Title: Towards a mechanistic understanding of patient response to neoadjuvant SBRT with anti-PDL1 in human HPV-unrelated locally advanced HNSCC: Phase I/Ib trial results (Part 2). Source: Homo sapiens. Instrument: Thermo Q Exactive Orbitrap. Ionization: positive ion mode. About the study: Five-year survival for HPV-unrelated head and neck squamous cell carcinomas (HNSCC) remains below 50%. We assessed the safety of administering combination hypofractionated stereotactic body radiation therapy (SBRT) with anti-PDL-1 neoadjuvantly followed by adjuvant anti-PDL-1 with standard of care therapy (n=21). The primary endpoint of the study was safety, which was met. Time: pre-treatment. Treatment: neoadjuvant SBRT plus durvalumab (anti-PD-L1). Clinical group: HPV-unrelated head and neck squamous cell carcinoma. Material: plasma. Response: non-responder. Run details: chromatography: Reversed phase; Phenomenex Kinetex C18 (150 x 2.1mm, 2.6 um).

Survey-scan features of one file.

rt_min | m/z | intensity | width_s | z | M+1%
0.67 | 244.079 | 2.2e6 | 1 | - | -
0.67 | 227.125 | 1.9e6 | 1 | - | -
0.67 | 136.048 | 1.9e6 | 1 | - | -
0.67 | 320.966 | 1.5e6 | 1 | - | -
0.67 | 160.097 | 1.2e6 | 2 | - | -
0.67 | 146.081 | 1.1e6 | 2 | - | -
0.67 | 205.068 | 9.6e5 | 1 | - | -
0.67 | 323.011 | 7.6e5 | 1 | - | -
0.67 | 263.007 | 7.0e5 | 1 | - | -
0.67 | 126.022 | 6.8e5 | 1 | - | -
0.67 | 198.097 | 4.1e5 | 1 | - | -
0.67 | 79.042 | 4.0e5 | 2 | - | -
0.67 | 132.077 | 2.4e7 | 2 | 1 | 4
0.67 | 129.066 | 7.1e6 | 2 | 1 | 5
0.67 | 146.117 | 4.0e6 | 2 | - | -
0.67 | 417.002 | 1.2e6 | 1 | - | -
0.67 | 74.096 | 1.1e6 | 2 | - | -
0.67 | 249.155 | 9.2e5 | 1 | - | -
0.67 | 279.191 | 8.5e5 | 1 | - | -
0.67 | 539.106 | 7.6e5 | 1 | - | -
0.67 | 122.027 | 7.0e5 | 2 | - | -
0.67 | 432.976 | 6.4e5 | 1 | - | -
0.67 | 517.124 | 6.2e5 | 1 | - | -
0.67 | 276.119 | 5.5e5 | 2 | - | -
0.67 | 235.165 | 4.6e5 | 1 | - | -
0.67 | 145.047 | 3.6e5 | 1 | - | -
0.68 | 359.043 | 3.9e6 | 4 | 1 | 11
0.68 | 375.017 | 2.0e6 | 4 | 1 | 12
0.68 | 239.063 | 4.3e5 | 2 | - | -
0.68 | 695.097 | 4.2e5 | 2 | - | -
0.68 | 315.079 | 2.5e8 | 2 | 1 | 11
0.68 | 116.070 | 1.1e8 | 2 | 1 | 5
0.68 | 144.102 | 9.7e7 | 2 | 1 | 7
0.68 | 331.053 | 3.7e7 | 2 | 1 | 10
0.68 | 337.061 | 1.5e7 | 5 | 1 | 9
0.68 | 629.152 | 8.9e6 | 2 | 1 | 25
0.68 | 353.035 | 5.6e6 | 4 | 1 | 9
0.68 | 70.065 | 5.5e6 | 1 | 1 | 4
0.68 | 121.072 | 3.2e6 | 1 | - | -
0.68 | 645.126 | 2.4e6 | 2 | 1 | 19
0.68 | 651.133 | 2.4e6 | 2 | 1 | 20
0.68 | 217.082 | 1.8e6 | 2 | 1 | 8
0.68 | 102.066 | 1.7e6 | 2 | - | -
0.68 | 667.107 | 1.2e6 | 2 | 1 | 26
0.68 | 230.095 | 9.8e5 | 2 | 1 | 18
0.68 | 175.108 | 7.7e5 | 2 | - | -
0.68 | 88.112 | 6.0e5 | 1 | - | -
0.68 | 943.224 | 5.5e5 | 2 | - | -
0.68 | 85.028 | 5.5e5 | 1 | - | -
0.68 | 173.092 | 5.3e5 | 2 | - | -
0.68 | 153.138 | 4.7e5 | 1 | - | -
0.68 | 226.045 | 4.6e5 | 2 | - | -
0.68 | 88.039 | 4.3e5 | 10 | - | -
0.68 | 899.259 | 3.7e5 | 1 | - | -
0.69 | 293.097 | 4.9e8 | 2 | 1 | 11
0.69 | 118.086 | 1.9e8 | 2 | 1 | 5
0.69 | 132.102 | 1.7e8 | 2 | 1 | 6
0.69 | 204.123 | 5.5e7 | 1 | 1 | 9
0.69 | 86.096 | 5.1e7 | 2 | 1 | 5
0.69 | 72.081 | 4.7e7 | 2 | 1 | 4
0.69 | 182.081 | 2.8e7 | 2 | 1 | 9
0.69 | 130.086 | 1.1e7 | 2 | 1 | 7
0.69 | 169.035 | 1.1e7 | 2 | 1 | 5
0.69 | 150.058 | 1.0e7 | 2 | 1 | 5
0.69 | 136.076 | 9.2e6 | 2 | 1 | 7
0.69 | 218.138 | 8.5e6 | 1 | 1 | 12
0.69 | 165.055 | 7.5e6 | 1 | 1 | 9
0.69 | 160.133 | 7.4e6 | 1 | 1 | 8
0.69 | 160.060 | 7.0e6 | 2 | - | -
0.69 | 229.154 | 5.8e6 | 1 | 1 | 10
0.69 | 215.016 | 3.6e6 | 2 | 1 | 6
0.69 | 249.108 | 3.4e6 | 2 | 1 | 12
0.69 | 133.032 | 2.7e6 | 1 | - | -
0.69 | 607.169 | 2.7e6 | 2 | 1 | 19
0.69 | 123.044 | 2.6e6 | 1 | - | -
0.69 | 102.128 | 2.2e6 | 2 | - | -
0.69 | 232.154 | 2.0e6 | 2 | - | -
0.69 | 192.159 | 1.9e6 | 2 | - | -
0.69 | 119.016 | 1.8e6 | 1 | - | -
0.69 | 148.097 | 1.8e6 | 2 | - | -
0.69 | 137.046 | 1.8e6 | 2 | - | -
0.69 | 147.044 | 1.7e6 | 1 | - | -
0.69 | 144.982 | 1.5e6 | 2 | - | -
0.69 | 186.112 | 1.3e6 | 2 | - | -
0.69 | 585.188 | 1.3e6 | 1 | 1 | 20
0.69 | 119.049 | 1.2e6 | 1 | - | -
0.69 | 158.117 | 1.1e6 | 1 | - | -
0.69 | 224.128 | 9.1e5 | 2 | - | -
0.69 | 146.980 | 8.9e5 | 1 | - | -
0.69 | 163.053 | 8.5e5 | 2 | - | -
0.69 | 241.154 | 8.4e5 | 2 | - | -
0.69 | 153.066 | 8.3e5 | 2 | - | -
0.69 | 104.053 | 7.7e5 | 1 | - | -
0.69 | 119.083 | 6.2e5 | 2 | - | -
0.69 | 189.123 | 6.0e5 | 2 | - | -
0.69 | 247.128 | 5.8e5 | 1 | - | -
0.69 | 233.113 | 5.1e5 | 2 | - | -
0.69 | 192.069 | 5.1e5 | 1 | - | -
0.69 | 194.117 | 5.0e5 | 2 | - | -
0.69 | 157.097 | 4.7e5 | 1 | - | -
0.69 | 623.142 | 3.9e5 | 2 | - | -
0.69 | 209.092 | 3.9e5 | 2 | - | -
0.69 | 103.054 | 3.9e5 | 1 | - | -
0.69 | 307.112 | 3.8e5 | 2 | - | -
0.69 | 263.123 | 3.7e5 | 2 | - | -
0.69 | 176.066 | 3.5e5 | 2 | - | -
0.69 | 166.086 | 2.8e7 | 2 | 1 | 8
0.69 | 236.998 | 8.2e5 | 2 | - | -
0.69 | 505.089 | 6.9e5 | 2 | - | -
0.69 | 148.042 | 5.2e5 | 2 | - | -
0.69 | 162.058 | 3.6e5 | 1 | - | -
0.70 | 188.070 | 8.3e6 | 2 | 1 | 11
0.70 | 205.097 | 6.9e6 | 2 | 1 | 12
0.70 | 227.079 | 8.0e5 | 2 | - | -
0.70 | 143.081 | 6.5e5 | 13 | - | -
0.70 | 257.074 | 5.4e5 | 4 | - | -
0.70 | 435.038 | 5.3e5 | 4 | - | -
0.70 | 457.019 | 4.7e5 | 4 | - | -
0.70 | 185.115 | 4.4e5 | 2 | - | -
0.70 | 181.072 | 3.5e5 | 3 | - | -
0.70 | 90.526 | 6.8e5 | 4 | - | -
0.70 | 167.013 | 5.5e5 | 9 | - | -
0.70 | 258.110 | 3.9e5 | 3 | - | -
0.72 | 367.991 | 8.0e5 | 3 | 1 | 10
0.74 | 84.081 | 1.8e7 | 9 | 1 | 5
0.74 | 98.984 | 3.1e6 | 6 | - | -
0.74 | 246.169 | 4.1e5 | 4 | - | -
0.74 | 83.060 | 1.7e7 | 9 | 1 | 5
0.74 | 74.060 | 5.4e6 | 9 | - | -
0.74 | 140.011 | 5.9e5 | 5 | - | -
0.75 | 247.143 | 5.8e5 | 4 | - | -
0.75 | 171.149 | 4.4e5 | 72 | 1 | 18
0.75 | 146.027 | 1.5e6 | 4 | - | -
0.75 | 381.986 | 1.3e6 | 6 | 1 | 13
0.76 | 170.096 | 9.7e5 | 75 | - | -
0.76 | 102.034 | 7.3e5 | 9 | - | -
0.76 | 212.143 | 6.6e5 | 72 | 1 | 18
0.77 | 585.188 | 1.5e6 | 8 | 1 | 25
0.77 | 331.045 | 6.7e5 | 8 | - | -
0.77 | 877.279 | 4.2e5 | 6 | 1 | 28
0.77 | 247.092 | 1.5e6 | 10 | 1 | 15
0.77 | 161.064 | 3.8e5 | 8 | - | -
0.80 | 235.092 | 5.0e6 | 15 | - | -
0.80 | 189.087 | 4.7e6 | 14 | - | -
0.80 | 187.071 | 8.9e5 | 14 | - | -
0.80 | 317.056 | 8.7e5 | 10 | - | -
0.82 | 88.076 | 8.3e5 | 7 | - | -
0.82 | 76.076 | 6.3e5 | 3 | - | -
0.82 | 236.095 | 4.6e5 | 12 | - | -
0.82 | 117.102 | 4.2e5 | 3 | - | -
0.82 | 930.189 | 4.2e5 | 6 | 1 | 38
0.82 | 349.017 | 9.9e5 | 13 | - | -
0.82 | 642.106 | 4.1e5 | 8 | 1 | 39
0.82 | 351.012 | 3.5e5 | 12 | 1 | 17
0.85 | 638.099 | 8.3e5 | 11 | - | -
0.85 | 169.035 | 1.3e6 | 2 | 1 | 5
0.85 | 204.123 | 1.1e6 | 3 | 1 | 9
0.85 | 102.055 | 6.6e5 | 5 | 1 | 6
0.85 | 131.081 | 5.5e5 | 14 | 1 | 6
0.85 | 190.090 | 3.5e5 | 13 | - | -
0.87 | 350.015 | 1.4e6 | 18 | - | -
0.87 | 150.058 | 2.1e6 | 2 | 1 | 5
0.87 | 133.032 | 5.5e5 | 2 | - | -
0.87 | 137.046 | 4.2e5 | 2 | - | -
0.88 | 182.081 | 4.6e6 | 3 | 1 | 8
0.88 | 136.076 | 1.4e6 | 3 | 1 | 8
0.88 | 165.055 | 1.0e6 | 3 | 1 | 11
0.88 | 210.061 | 5.2e5 | 3 | 1 | 6
0.88 | 123.044 | 3.7e5 | 3 | - | -
0.97 | 132.102 | 2.4e7 | 11 | - | -
0.97 | 86.096 | 7.2e6 | 12 | 1 | 5
1.02 | 346.009 | 4.2e6 | 26 | 1 | 10
1.03 | 133.105 | 1.6e6 | 11 | - | -
1.10 | 82.065 | 1.3e6 | 25 | - | -
1.10 | 218.138 | 7.2e5 | 5 | 1 | 8
1.12 | 85.076 | 5.7e5 | 47 | - | -
1.13 | 80.049 | 3.3e6 | 25 | 1 | 6
1.16 | 79.042 | 4.3e5 | 23 | - | -
1.18 | 102.091 | 1.7e6 | 24 | - | -
1.18 | 371.020 | 1.6e6 | 36 | 1 | 14
1.18 | 143.040 | 8.2e5 | 42 | - | -
1.18 | 337.014 | 5.3e5 | 42 | 1 | 13
1.18 | 279.159 | 5.1e5 | 65 | - | -
1.18 | 354.041 | 3.6e5 | 42 | 1 | 16
1.39 | 172.956 | 3.6e5 | 32 | - | -
1.43 | 139.982 | 1.1e6 | 21 | - | -
1.43 | 175.955 | 4.5e5 | 45 | - | -
1.43 | 158.003 | 4.5e5 | 46 | 1 | 5
1.43 | 141.959 | 3.9e5 | 35 | - | -
1.48 | 98.512 | 8.5e5 | 39 | - | -
1.49 | 113.964 | 8.0e5 | 39 | - | -
1.49 | 116.962 | 3.9e5 | 50 | - | -
1.50 | 102.091 | 1.5e6 | 17 | - | -
1.52 | 166.086 | 7.4e6 | 13 | 1 | 9
1.52 | 120.081 | 3.8e6 | 13 | 1 | 8
1.64 | 149.023 | 5.9e5 | 65 | - | -
1.69 | 102.128 | 1.2e6 | 3 | 1 | 5
1.69 | 99.512 | 8.0e5 | 55 | - | -
1.69 | 194.117 | 5.7e5 | 2 | - | -
1.70 | 158.961 | 5.5e5 | 31 | - | -
